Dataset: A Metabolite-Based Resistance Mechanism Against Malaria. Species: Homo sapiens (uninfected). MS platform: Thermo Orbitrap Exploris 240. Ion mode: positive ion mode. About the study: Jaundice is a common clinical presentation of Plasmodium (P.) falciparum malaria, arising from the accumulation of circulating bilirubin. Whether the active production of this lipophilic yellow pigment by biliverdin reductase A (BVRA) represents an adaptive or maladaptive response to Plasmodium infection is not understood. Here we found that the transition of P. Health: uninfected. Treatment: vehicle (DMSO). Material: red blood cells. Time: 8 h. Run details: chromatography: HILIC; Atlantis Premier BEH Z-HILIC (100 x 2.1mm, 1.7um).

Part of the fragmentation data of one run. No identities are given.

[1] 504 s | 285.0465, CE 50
pico m/z 85.9901, int. 100 / pico m/z 50.3239, int. 94 / pico m/z 95.0333, int. 90 / pico m/z 106.1558, int. 80 / pico m/z 108.3176, int. 78

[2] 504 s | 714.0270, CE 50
pico m/z 254.5289, int. 100 / pico m/z 97.2170, int. 91 / pico m/z 561.2308, int. 89 / pico m/z 193.5474, int. 82

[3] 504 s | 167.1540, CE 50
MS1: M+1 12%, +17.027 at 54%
pico m/z 167.1537, int. 100 / pico m/z 84.9596, int. 19

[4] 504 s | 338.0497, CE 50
pico m/z 320.1529, int. 100 / pico m/z 58.8319, int. 92

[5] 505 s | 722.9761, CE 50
pico m/z 171.9523, int. 100 / pico m/z 180.3705, int. 87 / pico m/z 687.7816, int. 85 / pico m/z 270.2529, int. 81 / pico m/z 78.4857, int. 73 / pico m/z 150.5730, int. 73 / pico m/z 83.3960, int. 67

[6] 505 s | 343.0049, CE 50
pico m/z 196.9536, int. 100 / pico m/z 279.9865, int. 92 / pico m/z 57.2779, int. 82 / pico m/z 170.4790, int. 82 / pico m/z 71.5632, int. 80 / pico m/z 130.4604, int. 78 / pico m/z 66.4543, int. 75

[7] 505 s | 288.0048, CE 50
pico m/z 68.6578, int. 100 / pico m/z 111.8476, int. 97 / pico m/z 150.6545, int. 95 / pico m/z 92.4901, int. 94 / pico m/z 73.5843, int. 92 / pico m/z 129.5866, int. 88

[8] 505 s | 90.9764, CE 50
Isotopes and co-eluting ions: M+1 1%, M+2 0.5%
pico m/z 90.9765, int. 100 / pico m/z 64.8801, int. 58 / pico m/z 83.4666, int. 58 / pico m/z 78.3407, int. 50 / pico m/z 54.1440, int. 49

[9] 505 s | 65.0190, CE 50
pico m/z 48.7196, int. 100 / pico m/z 62.8347, int. 100 / pico m/z 55.0891, int. 94

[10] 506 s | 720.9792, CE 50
pico m/z 80.9480, int. 100 / pico m/z 83.3417, int. 59 / pico m/z 371.7207, int. 58 / pico m/z 78.0403, int. 51 / pico m/z 80.3797, int. 49 / pico m/z 78.8668, int. 46

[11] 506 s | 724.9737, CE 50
pico m/z 80.9476, int. 100 / pico m/z 398.2159, int. 30 / pico m/z 82.9445, int. 27 / pico m/z 198.8643, int. 26

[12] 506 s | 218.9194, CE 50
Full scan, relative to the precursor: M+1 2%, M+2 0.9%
pico m/z 82.9448, int. 100 / pico m/z 90.9765, int. 20 / pico m/z 80.9483, int. 4

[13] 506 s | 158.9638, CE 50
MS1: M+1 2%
pico m/z 90.9765, int. 100 / pico m/z 41.6452, int. 4 / pico m/z 64.3431, int. 4 / pico m/z 66.3322, int. 3 / pico m/z 45.9148, int. 3 / pico m/z 41.3906, int. 3 / pico m/z 83.0861, int. 3 / pico m/z 81.2174, int. 3

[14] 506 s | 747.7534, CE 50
pico m/z 84.4583, int. 100 / pico m/z 412.0274, int. 96

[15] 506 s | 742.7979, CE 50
pico m/z 80.9478, int. 100 / pico m/z 82.9450, int. 35 / pico m/z 132.8714, int. 26 / pico m/z 433.3997, int. 25 / pico m/z 408.1522, int. 23

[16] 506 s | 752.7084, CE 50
pico m/z 80.9477, int. 100 / pico m/z 82.9447, int. 50 / pico m/z 543.7080, int. 36

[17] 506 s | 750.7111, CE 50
pico m/z 80.9477, int. 100 / pico m/z 216.9212, int. 30 / pico m/z 155.1578, int. 28 / pico m/z 589.3405, int. 23

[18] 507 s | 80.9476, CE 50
pico m/z 80.9477, int. 100

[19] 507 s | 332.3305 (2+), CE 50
pico m/z 91.0541, int. 100 / pico m/z 332.3309, int. 96 / pico m/z 240.2684, int. 30 / pico m/z 80.9478, int. 15 / pico m/z 90.9767, int. 2

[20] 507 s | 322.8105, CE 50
pico m/z 80.9477, int. 100 / pico m/z 78.3452, int. 6 / pico m/z 227.4642, int. 5 / pico m/z 70.1817, int. 5 / pico m/z 131.1620, int. 5 / pico m/z 307.4484, int. 5 / pico m/z 116.4443, int. 5 / pico m/z 51.6668, int. 4 / pico m/z 224.2878, int. 4 / pico m/z 209.0011, int. 4

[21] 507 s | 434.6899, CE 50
pico m/z 80.9477, int. 100 / pico m/z 82.9450, int. 77 / pico m/z 89.5370, int. 22 / pico m/z 228.4341, int. 21 / pico m/z 413.5364, int. 21 / pico m/z 364.5408, int. 21 / pico m/z 70.3274, int. 21 / pico m/z 333.0456, int. 20

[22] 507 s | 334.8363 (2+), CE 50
pico m/z 80.9477, int. 100 / pico m/z 82.9449, int. 47 / pico m/z 90.9768, int. 15 / pico m/z 94.2232, int. 6 / pico m/z 99.3833, int. 6 / pico m/z 130.5262, int. 5 / pico m/z 228.4315, int. 5 / pico m/z 142.3901, int. 5 / pico m/z 150.8657, int. 5 / pico m/z 89.6161, int. 5 /
pico m/z 137.2632, int. 5

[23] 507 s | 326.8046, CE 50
pico m/z 82.9448, int. 100 / pico m/z 80.9476, int. 84 / pico m/z 69.8103, int. 20 / pico m/z 270.6342, int. 19 / pico m/z 113.7855, int. 19 / pico m/z 135.1120, int. 18 / pico m/z 82.6912, int. 16 / pico m/z 68.3855, int. 16

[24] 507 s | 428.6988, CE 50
pico m/z 80.9479, int. 100 / pico m/z 326.0801, int. 32 / pico m/z 52.0347, int. 32 / pico m/z 224.2391, int. 31

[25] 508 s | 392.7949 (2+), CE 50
pico m/z 82.9450, int. 100 / pico m/z 206.8947, int. 25 / pico m/z 85.4961, int. 19 / pico m/z 147.8127, int. 17 / pico m/z 264.3040, int. 16 / pico m/z 163.4682, int. 15

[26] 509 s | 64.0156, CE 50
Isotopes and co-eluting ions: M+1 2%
pico m/z 64.0157, int. 100 / pico m/z 58.1839, int. 6 / pico m/z 41.4392, int. 6 / pico m/z 44.8333, int. 6

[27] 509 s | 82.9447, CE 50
pico m/z 82.9448, int. 100 / pico m/z 42.0338, int. 33 / pico m/z 65.0174, int. 1

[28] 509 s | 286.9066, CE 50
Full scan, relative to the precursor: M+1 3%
pico m/z 82.9447, int. 100 / pico m/z 90.9766, int. 21 / pico m/z 279.3614, int. 8 / pico m/z 50.5584, int. 8 / pico m/z 150.1420, int. 7 / pico m/z 122.4057, int. 7

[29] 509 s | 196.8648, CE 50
pico m/z 80.9481, int. 100 / pico m/z 77.5261, int. 41 / pico m/z 135.6750, int. 36 / pico m/z 97.4619, int. 34 / pico m/z 94.4894, int. 34 / pico m/z 85.2051, int. 32 / pico m/z 72.9560, int. 31 / pico m/z 48.6180, int. 31 / pico m/z 160.5531, int. 31

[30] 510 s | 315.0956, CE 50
pico m/z 54.2502, int. 100 / pico m/z 156.4272, int. 90 / pico m/z 246.3187, int. 87 / pico m/z 79.5098, int. 83 / pico m/z 157.0816, int. 82 / pico m/z 160.8886, int. 78
